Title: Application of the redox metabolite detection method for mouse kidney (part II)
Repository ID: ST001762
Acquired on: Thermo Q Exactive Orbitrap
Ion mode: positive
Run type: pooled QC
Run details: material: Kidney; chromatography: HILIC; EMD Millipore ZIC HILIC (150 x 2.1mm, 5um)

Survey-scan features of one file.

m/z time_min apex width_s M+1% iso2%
157.122 8.36 7.0e4 27 - -
251.988 8.36 6.3e4 9 - -
163.060 8.36 6.2e4 19 - -
144.982 8.38 7.3e5 37 - -
243.145 8.38 4.1e5 15 - -
176.092 8.38 2.8e5 16 - -
178.107 8.38 2.2e5 22 - -
308.045 8.38 2.1e5 18 - -
387.147 8.38 1.8e5 10 - -
165.076 8.38 1.7e5 16 - -
192.087 8.38 1.5e5 19 - -
287.060 8.38 1.2e5 15 - -
314.084 8.38 8.8e4 19 - -
429.208 8.38 8.6e4 13 - -
188.092 8.38 8.2e4 16 - -
190.119 8.38 6.4e4 12 - -
231.065 8.38 6.4e4 12 - -
216.087 8.38 6.2e4 18 - -
290.134 8.41 5.3e5 13 17 -
221.042 8.41 3.8e5 19 - -
261.181 8.41 1.6e5 24 - -
218.102 8.41 1.2e5 19 - -
406.037 8.41 1.0e5 19 - -
230.113 8.41 1.0e5 18 - -
313.136 8.41 8.2e4 10 - -
322.107 8.43 4.6e5 16 12 -
123.040 8.43 1.8e5 43 - -
205.060 8.43 1.7e5 15 - -
115.964 8.43 7.4e4 19 - -
406.132 8.46 8.4e5 18 15 -
389.239 8.46 5.2e5 18 19 -
378.151 8.46 2.8e5 15 - -
207.072 8.46 2.7e5 19 - -
400.133 8.46 2.4e5 18 - -
422.106 8.46 1.2e5 19 - -
229.129 8.46 1.2e5 19 - -
114.055 8.46 9.8e4 21 - -
411.222 8.46 9.4e4 9 - -
117.066 8.46 8.6e4 25 - -
288.155 8.46 7.7e4 13 - -
252.159 8.46 7.6e4 30 - -
255.008 8.46 7.2e4 27 - -
265.127 8.46 7.1e4 9 - -
256.090 8.46 6.3e4 18 - -
146.165 8.48 6.1e5 37 - -
263.111 8.48 3.8e5 13 - -
233.063 8.48 3.1e5 19 - -
308.121 8.48 3.0e5 15 - -
242.126 8.48 2.2e5 16 - -
148.097 8.48 1.7e5 39 - -
393.117 8.48 1.7e5 16 - -
274.092 8.48 1.4e5 22 - -
246.097 8.48 1.0e5 13 - -
212.103 8.51 1.6e5 18 - -
128.953 8.51 1.0e5 16 - -
939.495 8.53 9.2e4 10 - -
383.191 8.53 8.6e4 13 - -
151.112 8.53 8.5e4 34 - -
258.118 8.53 6.8e4 12 - -
361.208 8.55 3.8e5 16 18 -
244.129 8.55 3.5e5 19 - -
185.590 8.55 3.4e5 13 16 -
143.082 8.55 3.1e5 19 - -
454.192 8.55 3.0e5 16 - -
250.051 8.55 1.8e5 33 - -
146.081 8.55 1.8e5 19 - -
275.135 8.55 1.5e5 19 - -
146.045 8.55 1.1e5 39 - -
279.047 8.55 1.1e5 15 - -
226.128 8.55 6.5e4 22 - -
364.148 8.55 6.2e4 10 - -
174.040 8.58 9.0e5 145 - -
234.077 8.58 8.8e5 21 - -
187.108 8.58 7.5e5 16 8 -
299.135 8.58 5.3e5 16 - -
370.172 8.58 4.6e5 15 13 -
227.100 8.58 4.4e5 13 - -
123.989 8.58 2.6e5 21 - -
185.963 8.58 2.0e5 18 - -
320.170 8.58 1.8e5 16 - -
230.006 8.58 1.6e5 19 - -
239.114 8.58 1.5e5 15 - -
225.048 8.58 1.4e5 15 - -
202.068 8.58 1.4e5 15 - -
243.074 8.58 1.3e5 15 - -
297.142 8.58 1.3e5 13 - -
342.166 8.58 8.7e4 18 - -
184.181 8.58 7.7e4 7 - -
384.213 8.58 7.5e4 12 - -
330.102 8.58 7.4e4 13 - -
213.084 8.60 4.2e5 12 - -
178.071 8.60 2.3e5 21 - -
397.132 8.60 2.1e5 12 - -
538.176 8.60 1.9e5 12 - -
289.175 8.60 1.2e5 12 - -
260.160 8.60 1.0e5 15 - -
233.077 8.60 8.9e4 15 - -
143.995 8.60 8.7e4 18 - -
349.100 8.63 7.7e5 16 14 -
219.026 8.63 6.2e5 16 - -
275.160 8.63 4.6e5 15 18 -
247.140 8.63 4.6e5 16 - -
310.113 8.63 4.5e5 15 13 -
332.095 8.63 2.5e5 16 - -
156.069 8.63 2.3e5 13 - -
148.043 8.63 1.8e5 16 - -
187.069 8.63 1.4e5 18 - -
292.102 8.63 1.0e5 19 - -
128.071 8.63 1.0e5 19 - -
229.058 8.63 9.5e4 9 - -
379.121 8.63 8.7e4 12 - -
281.030 8.63 8.4e4 10 - -
823.061 8.63 8.3e4 13 - -
521.382 8.63 8.2e4 12 - -
346.124 8.63 6.9e4 9 - -
217.068 8.65 8.7e5 15 - -
219.097 8.65 7.1e5 16 10 -
302.071 8.65 3.9e5 21 - -
306.030 8.65 3.2e5 16 - -
177.069 8.65 2.3e5 16 - -
495.076 8.65 2.0e5 12 - -
323.000 8.65 1.8e5 16 - -
174.076 8.65 1.7e5 15 - -
233.149 8.65 1.6e5 13 - -
463.146 8.65 1.4e5 18 - -
290.171 8.65 1.2e5 10 - -
235.080 8.65 9.3e4 12 - -
298.101 8.65 8.4e4 10 - -
189.037 8.65 7.4e4 7 - -
183.078 8.65 7.3e4 30 - -
244.079 8.65 6.9e4 10 - -
403.014 8.65 6.8e4 6 - -
332.164 8.68 5.2e5 12 - -
327.166 8.68 2.8e5 10 - -
342.127 8.68 1.9e5 12 - -
441.188 8.68 1.9e5 6 - -
193.082 8.68 1.5e5 18 - -
385.004 8.68 1.2e5 18 - -
276.119 8.68 1.2e5 15 - -
84.044 8.68 1.1e5 15 - -
164.029 8.68 8.3e4 10 - -
178.059 8.70 7.7e5 13 - -
175.108 8.70 4.8e5 7 - -
241.030 8.70 4.7e5 4 - -
822.560 8.70 4.7e5 15 - -
385.129 8.70 4.5e5 4 - -
303.155 8.70 4.2e5 16 - -
148.060 8.70 3.7e5 27 - -
822.310 8.70 3.6e5 10 - -
194.085 8.70 2.7e5 52 - -
272.124 8.70 2.2e5 18 - -
294.109 8.70 2.1e5 10 - -
129.139 8.70 9.7e4 22 - -
249.144 8.70 9.5e4 16 - -
236.998 8.70 9.2e4 30 - -
214.119 8.70 8.0e4 10 - -
127.039 8.70 7.6e4 13 - -
125.076 8.73 8.2e5 15 - -
180.087 8.73 6.6e5 41 - -
320.145 8.73 6.6e5 13 - -
74.060 8.73 6.3e5 15 - -
822.686 8.73 5.3e5 13 - -
371.042 8.73 4.2e5 12 - -
252.144 8.73 3.4e5 13 - -
390.106 8.73 3.4e5 13 - -
939.925 8.73 3.1e5 13 - -
386.146 8.73 2.8e5 16 - -
377.050 8.73 2.7e5 10 - -
219.047 8.73 2.5e5 13 - -
326.132 8.73 2.5e5 7 - -
467.042 8.73 2.4e5 13 - -
407.076 8.73 2.4e5 10 - -
822.185 8.73 2.4e5 6 - -
143.019 8.73 1.7e5 16 - -
230.121 8.73 1.5e5 21 - -
145.049 8.73 1.1e5 19 - -
389.104 8.73 1.1e5 7 - -
494.079 8.73 1.0e5 10 - -
300.166 8.73 1.0e5 15 - -
399.081 8.73 8.3e4 12 - -
117.091 8.73 6.9e4 25 - -
157.074 8.75 7.7e5 10 - -
213.098 8.75 7.6e5 19 - -
688.114 8.75 6.8e5 9 28 -
335.082 8.75 6.7e5 15 - -
731.276 8.75 4.4e5 7 - -
354.202 8.75 4.0e5 9 - -
146.980 8.75 3.6e5 39 - -
118.079 8.75 3.4e5 10 - -
338.182 8.75 3.0e5 18 - -
242.113 8.75 1.9e5 10 - -
238.099 8.75 1.6e5 43 - -
216.087 8.75 1.3e5 7 - -
186.160 8.75 1.1e5 39 - -
388.173 8.78 9.3e5 12 - -
333.569 8.78 6.0e5 7 - -
252.078 8.78 5.9e5 13 - -
731.052 8.78 5.7e5 4 - -
290.134 8.78 5.4e5 9 - -
253.023 8.78 4.7e5 9 - -
572.233 8.78 2.9e5 9 - -
731.387 8.78 2.7e5 7 - -
888.648 8.78 2.7e5 10 108 -
164.085 8.78 2.3e5 10 - -
277.139 8.78 1.8e5 10 - -
268.051 8.78 1.6e5 6 - -
189.087 8.78 1.5e5 12 - -
188.176 8.78 1.4e5 18 - -
367.066 8.80 5.7e5 10 - -
822.810 8.83 5.4e5 6 - -
198.124 8.83 5.2e5 12 - -
276.191 8.83 4.7e5 7 - -
731.498 8.83 4.0e5 13 - -
87.079 8.85 3.5e5 7 - -
132.038 8.87 7.3e5 9 - -
86.096 8.90 9.1e5 14 - -
822.433 8.90 6.3e5 10 - -
350.181 8.92 8.3e5 9 - -
361.165 8.92 8.0e5 13 - -
405.106 8.92 4.2e5 7 - -
261.604 8.95 8.9e5 13 - -
523.199 8.95 5.9e5 10 - -
186.106 8.97 7.9e5 28 - -
119.086 9.00 8.9e5 464 - -
91.058 9.00 8.4e5 19 - -
166.062 9.00 7.6e5 19 - -
262.604 9.02 6.7e5 20 - -
71.072 9.04 5.4e5 20 - -
91.769 9.04 3.5e5 23 - -
108.011 9.07 8.3e5 12 - -
97.028 9.07 5.1e5 19 - -
132.118 9.09 5.1e5 12 - -
361.057 9.16 8.0e5 14 - -
751.095 9.16 6.5e5 12 - -
378.083 9.16 4.7e5 6 - -
426.047 9.19 7.0e5 17 - -
235.042 9.19 5.3e5 12 - -
273.018 9.19 5.2e5 12 - -
458.101 9.19 4.4e5 9 - -
469.070 9.21 3.5e5 7 - -
127.019 9.24 8.9e5 22 - -
914.146 9.24 8.6e5 10 44 -
773.077 9.24 8.4e5 10 - -
204.044 9.24 5.7e5 4 - -
190.107 9.24 5.4e5 37 - -
449.050 9.24 3.8e5 12 - -
441.163 9.24 3.3e5 10 - -
102.128 9.24 3.2e5 73 - -
582.591 9.26 6.3e5 10 - -
645.098 9.26 4.9e5 7 - -
73.902 9.26 3.9e5 15 - -
307.150 9.26 3.1e5 9 - -
210.061 9.26 2.1e5 22 - -
731.165 9.28 4.2e5 6 - -
75.100 9.28 3.9e5 98 - -
336.119 9.28 3.4e5 9 - -
707.605 9.28 3.3e5 9 - -
656.089 9.28 2.3e5 7 - -
428.036 9.31 5.1e5 13 - -
524.058 9.31 4.5e5 13 - -
131.047 9.31 3.6e5 12 - -
822.308 9.31 2.8e5 13 - -
332.331 9.31 2.8e5 46 - -
315.076 9.31 1.5e5 12 - -
190.071 9.33 7.2e5 13 - -
209.077 9.33 3.9e5 22 - -
143.118 9.33 2.2e5 7 - -
384.548 9.33 1.7e5 12 - -
116.034 9.33 1.6e5 10 - -
862.628 9.33 1.6e5 6 - -
368.425 9.33 1.5e5 29 - -
207.159 9.33 1.2e5 12 - -
130.056 9.36 4.9e5 6 - -
291.155 9.36 4.0e5 18 - -
737.614 9.36 2.4e5 10 - -
800.121 9.36 2.2e5 10 - -
177.123 9.36 2.1e5 13 - -
936.125 9.36 1.9e5 7 - -
172.060 9.36 1.8e5 7 - -
87.055 9.36 1.4e5 15 - -
610.184 9.36 1.4e5 32 - -
289.139 9.36 1.3e5 9 - -
278.124 9.36 1.2e5 19 - -
84.081 9.36 6.3e4 9 - -
277.139 9.38 5.4e5 16 - -
173.092 9.38 4.5e5 13 - -
811.113 9.38 3.6e5 9 - -
263.087 9.38 2.2e5 12 - -
467.042 9.38 2.1e5 13 - -
460.194 9.38 1.9e5 7 - -
242.113 9.38 1.8e5 10 - -
696.141 9.38 1.3e5 12 - -
266.088 9.38 1.0e5 15 - -
151.112 9.38 8.8e4 15 - -
686.099 9.41 7.8e5 13 28 -
186.087 9.41 6.6e5 15 - -
276.155 9.41 3.3e5 15 - -
537.042 9.41 3.1e5 16 - -
272.172 9.41 2.8e5 16 - -
225.123 9.41 2.7e5 15 - -
267.097 9.41 2.6e5 15 - -
320.053 9.41 1.6e5 10 - -
327.068 9.41 1.4e5 7 - -
268.085 9.41 1.4e5 12 - -
127.087 9.41 1.1e5 12 - -
273.144 9.41 1.0e5 13 - -
134.064 9.41 9.9e4 6 - -
434.335 9.41 9.6e4 25 - -
191.103 9.41 9.3e4 9 - -
384.150 9.41 7.1e4 9 - -
230.113 9.43 7.7e5 13 11 -
169.058 9.43 5.8e5 16 - -
237.108 9.43 4.0e5 15 - -
221.113 9.43 2.6e5 16 - -
480.083 9.43 1.5e5 15 - -
313.114 9.43 1.4e5 7 - -
244.165 9.43 1.4e5 12 - -
120.056 9.43 1.2e5 25 - -
359.061 9.43 1.1e5 10 - -
139.018 9.43 1.0e5 12 - -
186.149 9.43 1.0e5 21 - -
358.172 9.43 8.5e4 12 - -
226.180 9.43 8.4e4 13 - -
373.172 9.43 7.3e4 12 - -
155.043 9.46 4.5e5 10 - -
356.156 9.46 2.9e5 13 - -
169.986 9.46 2.8e5 13 - -
337.143 9.46 2.0e5 15 - -
308.098 9.46 1.9e5 13 - -
284.197 9.46 1.6e5 18 - -
246.181 9.46 1.6e5 10 - -
544.457 9.46 1.3e5 21 - -
185.032 9.46 1.2e5 9 - -
202.071 9.46 1.1e5 16 - -
888.480 9.46 1.0e5 7 - -
272.124 9.46 9.8e4 10 - -
313.176 9.46 8.4e4 12 - -
196.073 9.46 7.0e4 9 - -
326.108 9.48 7.2e5 15 18 -
255.095 9.48 3.4e5 12 - -
348.090 9.48 3.3e5 13 - -
232.043 9.48 3.0e5 12 - -
228.196 9.48 2.5e5 476 - -
473.120 9.48 1.5e5 10 - -
271.069 9.48 1.2e5 7 - -
329.193 9.48 1.2e5 13 - -
517.429 9.48 7.4e4 6 - -
219.047 9.48 6.5e4 10 - -
290.087 9.51 2.4e5 13 - -
214.032 9.51 2.1e5 9 - -
382.077 9.51 1.9e5 12 - -
281.097 9.51 1.4e5 10 - -
231.134 9.51 1.4e5 12 - -
267.108 9.51 9.6e4 12 - -
221.003 9.51 9.0e4 10 - -
365.105 9.53 3.6e5 13 - -
377.050 9.53 2.1e5 12 - -
502.065 9.53 1.7e5 13 - -
163.071 9.53 1.4e5 18 - -
291.095 9.53 1.4e5 7 - -
382.124 9.53 1.0e5 7 - -
238.092 9.53 9.5e4 13 - -
276.119 9.53 9.0e4 15 - -
364.187 9.53 7.4e4 9 - -
328.187 9.53 7.4e4 7 - -
249.108 9.56 3.8e5 29 - -
204.134 9.56 3.1e5 13 - -
822.435 9.56 2.3e5 12 - -
241.079 9.56 1.7e5 9 - -
147.113 9.56 1.4e5 16 - -
473.161 9.56 1.2e5 10 - -
317.170 9.56 1.2e5 15 - -
704.578 9.56 1.1e5 19 - -
285.155 9.56 1.0e5 13 - -
346.161 9.56 9.8e4 9 - -
175.108 9.56 8.4e4 10 - -
371.042 9.58 8.2e5 13 - -
326.171 9.58 5.8e5 12 - -
361.100 9.58 5.1e5 10 15 -
285.105 9.58 3.1e5 12 - -
228.098 9.58 3.1e5 13 - -
372.151 9.58 3.0e5 16 - -
168.044 9.58 2.7e5 19 - -
297.144 9.58 2.3e5 10 - -
234.077 9.58 1.9e5 15 - -
110.071 9.58 1.9e5 25 - -
172.071 9.58 1.7e5 15 - -
226.084 9.58 1.5e5 13 - -
198.089 9.58 1.4e5 16 - -
128.107 9.58 1.4e5 10 - -
339.065 9.58 1.2e5 13 - -
518.087 9.58 1.2e5 6 - -
155.107 9.58 1.2e5 27 - -
172.116 9.58 1.2e5 22 - -
260.074 9.58 8.9e4 9 - -
140.126 9.58 8.6e4 13 - -
301.080 9.58 7.6e4 9 - -
167.107 9.58 7.5e4 12 - -
159.149 9.58 7.3e4 16 - -
177.148 9.58 7.1e4 12 - -
